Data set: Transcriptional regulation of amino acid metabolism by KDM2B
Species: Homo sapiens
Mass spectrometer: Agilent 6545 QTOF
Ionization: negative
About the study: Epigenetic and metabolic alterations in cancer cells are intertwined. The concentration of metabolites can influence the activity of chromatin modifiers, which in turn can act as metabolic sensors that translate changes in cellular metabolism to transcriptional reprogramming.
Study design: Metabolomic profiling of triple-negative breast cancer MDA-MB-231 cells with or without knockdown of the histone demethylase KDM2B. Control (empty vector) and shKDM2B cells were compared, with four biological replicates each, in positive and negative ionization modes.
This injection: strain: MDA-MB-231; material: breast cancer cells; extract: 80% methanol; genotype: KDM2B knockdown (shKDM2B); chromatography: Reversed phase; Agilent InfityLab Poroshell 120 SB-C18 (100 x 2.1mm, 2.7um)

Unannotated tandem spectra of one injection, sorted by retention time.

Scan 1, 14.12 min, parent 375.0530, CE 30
    {358.0374, 123}
    {354.9795, 790}
    {334.9867, 393}
    {329.0489, 999}
    {314.9845, 421}
    {309.0399, 637}
    {294.9821, 180}
    {266.9880, 111}
    {231.0106, 357}
    {228.9902, 132}
    {220.9831, 113}
    {175.0189, 442}
    {155.0130, 297}
    {96.9910, 177}

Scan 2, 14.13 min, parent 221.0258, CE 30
    {203.0149, 55}
    {191.0141, 39}
    {185.8743, 36}
    {176.0185, 76}
    {175.0191, 999}
    {174.0240, 389}
    {154.9915, 75}
    {145.0283, 82}
    {131.0123, 81}
    {130.0153, 45}
    {113.0008, 35}
    {103.9191, 47}
    {92.9947, 31}
    {89.0037, 93}

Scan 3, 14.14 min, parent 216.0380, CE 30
    {216.0386, 999}
    {199.0222, 64}
    {198.0275, 20}
    {197.0033, 22}
    {194.9863, 22}
    {176.9971, 18}
    {171.0305, 104}
    {152.9960, 22}
    {143.0349, 23}
    {133.0091, 14}
    {130.0153, 17}
    {87.0052, 41}
    {86.0086, 118}
    {85.0125, 22}

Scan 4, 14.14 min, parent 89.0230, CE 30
    {89.0234, 999}
    {86.7035, 56}
    {74.9163, 54}
    {69.7313, 466}
    {69.4246, 58}
    {60.9915, 62}

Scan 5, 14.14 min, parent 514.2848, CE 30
    {514.2896, 999}
    {434.9867, 7}
    {414.9835, 8}
    {390.9878, 5}
    {370.9924, 10}
    {350.9849, 10}
    {348.9976, 6}
    {311.0135, 8}

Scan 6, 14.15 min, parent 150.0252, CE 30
    {150.0227, 34}
    {131.0122, 347}
    {130.0154, 212}
    {105.0160, 999}
    {104.0196, 545}
    {78.9987, 39}

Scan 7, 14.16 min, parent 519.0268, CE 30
    {478.9924, 196}
    {438.9897, 198}
    {418.9894, 198}
    {398.9914, 204}
    {394.9776, 278}
    {375.0032, 450}
    {354.9976, 999}
    {352.9830, 165}
    {347.3523, 152}
    {338.7589, 135}
    {334.9944, 937}
    {328.9815, 298}
    {314.9895, 313}

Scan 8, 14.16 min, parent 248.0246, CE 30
    {228.9902, 103}
    {226.9919, 109}
    {220.0296, 107}
    {219.0270, 368}
    {218.0309, 743}
    {217.0361, 180}
    {203.0146, 739}
    {202.0197, 999}
    {201.0214, 249}
    {175.0193, 532}
    {174.0242, 815}
    {173.0273, 219}
    {131.0123, 151}
    {130.0153, 112}

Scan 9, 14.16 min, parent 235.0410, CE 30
    {218.0312, 648}
    {217.0332, 405}
    {214.9942, 290}
    {194.9863, 140}
    {189.0361, 497}
    {188.0399, 242}
    {174.0244, 137}
    {170.9879, 87}
    {159.0084, 159}
    {158.0109, 81}
    {105.0159, 95}
    {103.9191, 136}
    {102.9998, 999}
    {102.0037, 203}

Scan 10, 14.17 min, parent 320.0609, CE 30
    {303.0488, 349}
    {302.0495, 792}
    {301.0522, 245}
    {298.9918, 251}
    {288.0339, 390}
    {281.0062, 237}
    {278.9887, 438}
    {260.9958, 239}
    {254.9862, 567}
    {189.0364, 440}
    {188.0390, 614}
    {175.0193, 999}
    {174.0243, 812}
    {131.0123, 300}

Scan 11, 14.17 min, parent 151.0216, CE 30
    {151.0193, 44}
    {131.0124, 273}
    {130.0153, 69}
    {122.9514, 34}
    {105.0158, 999}
    {104.0198, 219}

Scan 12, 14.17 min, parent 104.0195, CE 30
    {101.8924, 907}
    {91.2438, 944}
    {84.8729, 999}

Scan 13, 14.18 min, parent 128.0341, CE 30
    {128.0345, 999}
    {121.0863, 295}
    {78.0751, 309}
    {52.0334, 311}

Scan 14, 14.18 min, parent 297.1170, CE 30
    {297.1176, 999}
    {276.9873, 71}
    {256.9829, 59}
    {248.9961, 18}
    {236.9969, 13}
    {233.1545, 13}
    {228.9902, 15}
    {206.8689, 10}
    {162.9978, 16}
    {112.9837, 28}
    {96.9584, 22}
    {65.0310, 9}

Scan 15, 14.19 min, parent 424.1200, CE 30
    {424.1204, 999}
    {404.9846, 10}
    {384.9932, 7}
    {381.1125, 36}
    {364.9933, 15}
    {362.9846, 9}
    {344.9820, 11}
    {341.6574, 7}
    {298.9918, 12}
    {278.9887, 14}
    {260.9318, 7}
    {218.9163, 8}
    {53.0242, 7}

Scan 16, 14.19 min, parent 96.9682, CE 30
    {79.9557, 49}
    {78.9574, 999}

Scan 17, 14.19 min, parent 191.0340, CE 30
    {146.9373, 341}
    {130.0168, 40}
    {103.9190, 44}
    {102.9472, 999}
    {87.9238, 49}
    {58.9932, 75}

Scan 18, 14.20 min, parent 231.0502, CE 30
    {231.0516, 999}
    {210.9993, 32}
    {200.0195, 26}
    {190.9916, 26}
    {182.9879, 22}
    {144.9225, 30}
    {143.9511, 21}
    {116.9274, 35}
    {115.9194, 41}
    {101.0210, 27}
    {100.0249, 20}
    {99.9244, 46}
    {87.0052, 47}
    {86.0085, 45}

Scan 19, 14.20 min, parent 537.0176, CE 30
    {496.9842, 102}
    {476.9901, 177}
    {456.9815, 165}
    {436.9900, 193}
    {416.9792, 150}
    {396.9882, 131}
    {392.9970, 448}
    {372.9924, 999}
    {370.9924, 107}
    {367.9946, 93}
    {366.9923, 100}
    {352.9826, 768}
    {332.3636, 81}
    {70.0177, 271}

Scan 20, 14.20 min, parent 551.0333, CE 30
    {490.9963, 161}
    {470.9902, 251}
    {450.9904, 335}
    {430.9958, 202}
    {410.9874, 243}
    {407.0175, 217}
    {387.0020, 483}
    {371.1484, 365}
    {366.9975, 999}
    {346.9899, 604}
    {340.9816, 313}
    {326.9871, 218}
    {179.0087, 440}
    {112.9837, 137}

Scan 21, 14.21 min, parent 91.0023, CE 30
    {72.7986, 907}
    {71.8801, 999}
    {71.7323, 944}
    {68.4523, 876}
    {63.9135, 839}
    {55.4567, 929}

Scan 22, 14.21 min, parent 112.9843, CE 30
    {112.9837, 63}
    {68.9944, 999}

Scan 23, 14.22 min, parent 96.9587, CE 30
    {96.9584, 999}
    {79.9557, 40}
    {78.9574, 853}

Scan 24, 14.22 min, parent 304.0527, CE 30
    {287.0390, 674}
    {286.0414, 463}
    {282.9825, 115}
    {264.9883, 132}
    {261.0397, 184}
    {244.9831, 110}
    {243.0309, 156}
    {175.0194, 189}
    {174.0241, 999}
    {173.0267, 895}
    {172.0318, 125}
    {145.0285, 101}
    {131.0123, 117}
    {130.0167, 170}

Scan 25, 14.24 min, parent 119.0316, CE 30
    {95.6390, 750}
    {87.8035, 946}
    {81.6685, 871}
    {78.7065, 999}

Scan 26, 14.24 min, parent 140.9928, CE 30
    {135.5220, 269}
    {106.5389, 287}
    {70.5716, 999}
    {59.4340, 264}
    {53.9863, 285}

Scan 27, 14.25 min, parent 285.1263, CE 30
    {264.9882, 66}
    {244.9826, 53}
    {78.9575, 999}

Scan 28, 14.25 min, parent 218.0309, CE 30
    {218.0311, 999}
    {201.0159, 13}
    {200.0192, 21}
    {188.0395, 6}
    {173.0246, 59}
    {172.0276, 54}
    {145.0286, 17}
    {144.0315, 20}
    {130.0153, 6}
    {87.0052, 65}
    {86.0086, 29}

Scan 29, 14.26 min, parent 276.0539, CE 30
    {276.0547, 95}
    {259.0391, 33}
    {258.0451, 78}
    {244.0300, 45}
    {233.0426, 175}
    {232.0473, 283}
    {231.0515, 55}
    {192.9902, 50}
    {145.0284, 442}
    {144.0314, 345}
    {143.0342, 34}
    {131.0123, 999}
    {130.0167, 744}
    {129.0198, 62}

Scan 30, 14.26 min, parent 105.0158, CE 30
    {100.8373, 513}
    {75.7692, 495}
    {71.6488, 999}
    {60.4900, 499}

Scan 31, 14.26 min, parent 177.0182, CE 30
    {177.0173, 250}
    {156.9910, 111}
    {132.0122, 540}
    {131.0137, 295}
    {130.0167, 83}
    {115.0191, 84}
    {113.0008, 999}
    {103.9191, 83}
    {92.9947, 708}
    {80.8860, 70}
    {63.9407, 75}
    {62.9874, 96}

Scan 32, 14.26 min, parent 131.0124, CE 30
    {102.9641, 660}
    {87.0437, 999}
    {72.9514, 761}
    {70.0938, 639}

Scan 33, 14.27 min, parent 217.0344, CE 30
    {217.0359, 999}
    {200.0185, 27}
    {199.0219, 23}
    {196.9849, 6}
    {174.1202, 6}
    {172.0276, 102}
    {171.0306, 29}
    {146.9863, 6}
    {144.0312, 34}
    {143.0349, 9}
    {130.0167, 7}
    {87.0051, 62}
    {86.0086, 67}
    {85.0125, 8}

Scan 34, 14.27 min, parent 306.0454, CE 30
    {289.0332, 172}
    {288.0336, 637}
    {287.0398, 269}
    {266.9869, 174}
    {263.0347, 90}
    {262.0388, 150}
    {261.0437, 50}
    {245.0234, 71}
    {244.0259, 98}
    {175.0194, 999}
    {174.0223, 908}
    {173.0272, 134}
    {131.0122, 152}
    {130.0154, 126}

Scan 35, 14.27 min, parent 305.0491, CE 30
    {288.0340, 459}
    {287.0395, 572}
    {286.0409, 109}
    {264.9909, 155}
    {262.0391, 106}
    {261.0430, 111}
    {244.9830, 109}
    {244.0257, 75}
    {243.0309, 110}
    {175.0194, 511}
    {174.0244, 999}
    {173.0272, 362}
    {131.0125, 112}
    {130.0166, 176}

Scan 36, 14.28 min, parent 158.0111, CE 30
    {158.0110, 272}
    {131.0124, 999}
    {130.0154, 988}
    {129.0198, 108}
    {114.9874, 125}
    {102.9879, 48}

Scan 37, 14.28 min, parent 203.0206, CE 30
    {158.0109, 999}
    {157.0152, 335}
    {130.0167, 182}
    {129.0199, 67}

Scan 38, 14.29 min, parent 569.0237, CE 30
    {468.9897, 208}
    {424.9998, 353}
    {404.9932, 859}
    {384.9927, 999}
    {364.9804, 983}
    {354.9982, 170}
    {138.8316, 150}
    {72.9585, 154}
    {56.8979, 143}

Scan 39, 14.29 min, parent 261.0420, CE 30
    {261.0432, 101}
    {244.0291, 81}
    {243.0308, 96}
    {219.0264, 33}
    {218.0309, 254}
    {217.0356, 156}
    {131.0123, 599}
    {130.0167, 999}
    {129.0198, 240}

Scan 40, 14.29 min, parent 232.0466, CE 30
    {232.0475, 999}
    {214.0377, 15}
    {187.9417, 10}
    {187.0431, 19}
    {144.9225, 18}
    {143.9511, 11}
    {116.9274, 12}
    {115.9193, 31}
    {102.9998, 14}
    {102.0036, 21}
    {101.0211, 28}
    {99.9244, 30}
    {87.0051, 55}
    {86.0084, 25}

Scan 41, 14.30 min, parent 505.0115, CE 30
    {464.9792, 133}
    {444.9828, 301}
    {424.9832, 151}
    {404.9846, 163}
    {399.0065, 110}
    {395.9847, 102}
    {384.9861, 139}
    {380.9978, 367}
    {364.9867, 104}
    {360.9908, 693}
    {358.9968, 117}
    {340.9801, 999}
    {338.9837, 107}
    {317.0032, 101}

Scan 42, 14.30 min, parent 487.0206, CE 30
    {466.9923, 136}
    {446.9928, 260}
    {426.9843, 204}
    {406.9864, 223}
    {386.9856, 154}
    {363.0043, 162}
    {358.9904, 149}
    {342.9977, 619}
    {340.9816, 200}
    {322.9912, 999}
    {316.9818, 241}
    {302.9838, 207}
    {266.9880, 227}
    {203.0835, 134}

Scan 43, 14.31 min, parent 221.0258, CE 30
    {203.0149, 58}
    {176.0185, 56}
    {175.0192, 999}
    {174.0242, 368}
    {154.9915, 69}
    {145.0286, 95}
    {131.0123, 77}
    {113.0008, 31}
    {103.9191, 80}
    {92.9947, 33}
    {89.0034, 71}

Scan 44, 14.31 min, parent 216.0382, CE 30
    {216.0386, 999}
    {199.0223, 74}
    {198.0275, 23}
    {197.0033, 25}
    {176.9949, 11}
    {171.0302, 72}
    {170.0354, 12}
    {152.9960, 18}
    {143.0349, 29}
    {134.0879, 11}
    {87.0052, 41}
    {86.0087, 99}
    {85.0125, 26}

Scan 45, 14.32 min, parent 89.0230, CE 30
    {89.0232, 999}
    {77.0348, 62}
    {75.8694, 59}
    {69.5020, 62}
    {67.3076, 57}
    {57.8885, 56}

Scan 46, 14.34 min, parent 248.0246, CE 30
    {228.9904, 145}
    {226.9919, 110}
    {220.0296, 152}
    {219.0266, 334}
    {218.0308, 545}
    {217.0332, 309}
    {203.0149, 654}
    {202.0199, 999}
    {201.0217, 161}
    {175.0194, 524}
    {174.0242, 672}
    {173.0264, 173}
    {130.0167, 108}
    {103.0001, 144}

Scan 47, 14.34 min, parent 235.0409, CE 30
    {235.0434, 175}
    {218.0309, 674}
    {217.0330, 544}
    {214.9948, 335}
    {194.9863, 168}
    {189.0362, 629}
    {188.0398, 299}
    {174.0244, 167}
    {159.0065, 151}
    {105.0159, 124}
    {104.0196, 126}
    {103.9191, 140}
    {102.9998, 999}
    {102.0037, 219}

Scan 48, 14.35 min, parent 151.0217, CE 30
    {131.0123, 289}
    {130.0167, 53}
    {105.0159, 999}
    {104.0194, 150}
    {92.9276, 31}

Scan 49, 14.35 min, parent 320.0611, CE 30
    {303.0488, 295}
    {302.0500, 887}
    {301.0522, 264}
    {298.9918, 254}
    {288.0339, 288}
    {287.0396, 229}
    {281.0017, 266}
    {278.9887, 236}
    {254.9865, 273}
    {189.0366, 520}
    {188.0394, 582}
    {175.0191, 999}
    {174.0242, 979}
    {131.0123, 355}

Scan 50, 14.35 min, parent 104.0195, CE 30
    {89.7205, 697}
    {72.1066, 999}
    {59.7148, 714}

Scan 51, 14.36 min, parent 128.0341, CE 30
    {128.0345, 999}
    {110.9110, 305}
    {95.0246, 348}
    {74.0234, 383}

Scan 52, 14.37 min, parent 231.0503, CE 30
    {231.0516, 999}
    {213.0403, 25}
    {210.9993, 32}
    {190.9916, 33}
    {187.9417, 19}
    {182.9856, 20}
    {144.9225, 26}
    {116.9274, 29}
    {115.9193, 67}
    {101.0210, 31}
    {100.0249, 29}
    {99.9242, 59}
    {87.0050, 54}
    {86.0085, 34}

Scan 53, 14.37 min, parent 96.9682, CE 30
    {79.9557, 71}
    {78.9575, 999}
    {71.4405, 30}

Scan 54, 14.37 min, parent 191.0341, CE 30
    {170.9875, 39}
    {146.9372, 371}
    {130.0169, 51}
    {103.9189, 47}
    {102.9472, 999}
    {87.9238, 50}
    {58.9932, 84}

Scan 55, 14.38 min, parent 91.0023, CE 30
    {69.6882, 999}
    {64.3559, 122}
    {51.9512, 143}

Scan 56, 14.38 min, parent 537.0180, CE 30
    {510.8665, 137}
    {506.9355, 159}
    {476.9901, 170}
    {456.9908, 189}
    {445.8745, 139}
    {436.9900, 205}
    {416.9873, 161}
    {413.0021, 293}
    {392.9980, 678}
    {376.9949, 146}
    {372.9914, 999}
    {352.9805, 962}
    {220.9052, 127}
    {197.8558, 137}

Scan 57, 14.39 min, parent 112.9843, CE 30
    {112.9837, 34}
    {68.9943, 999}

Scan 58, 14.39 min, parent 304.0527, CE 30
    {287.0398, 663}
    {286.0423, 491}
    {282.9825, 111}
    {264.9924, 171}
    {261.0426, 183}
    {260.0465, 131}
    {244.9831, 117}
    {243.0309, 134}
    {175.0193, 195}
    {174.0244, 999}
    {173.0271, 928}
    {172.0297, 174}
    {145.0285, 105}
    {130.0152, 189}

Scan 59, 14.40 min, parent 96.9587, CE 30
    {96.9584, 999}
    {79.9557, 53}
    {78.9575, 919}

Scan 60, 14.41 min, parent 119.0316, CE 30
    {84.7855, 899}
    {63.2070, 862}
    {60.0639, 799}
    {52.5263, 999}
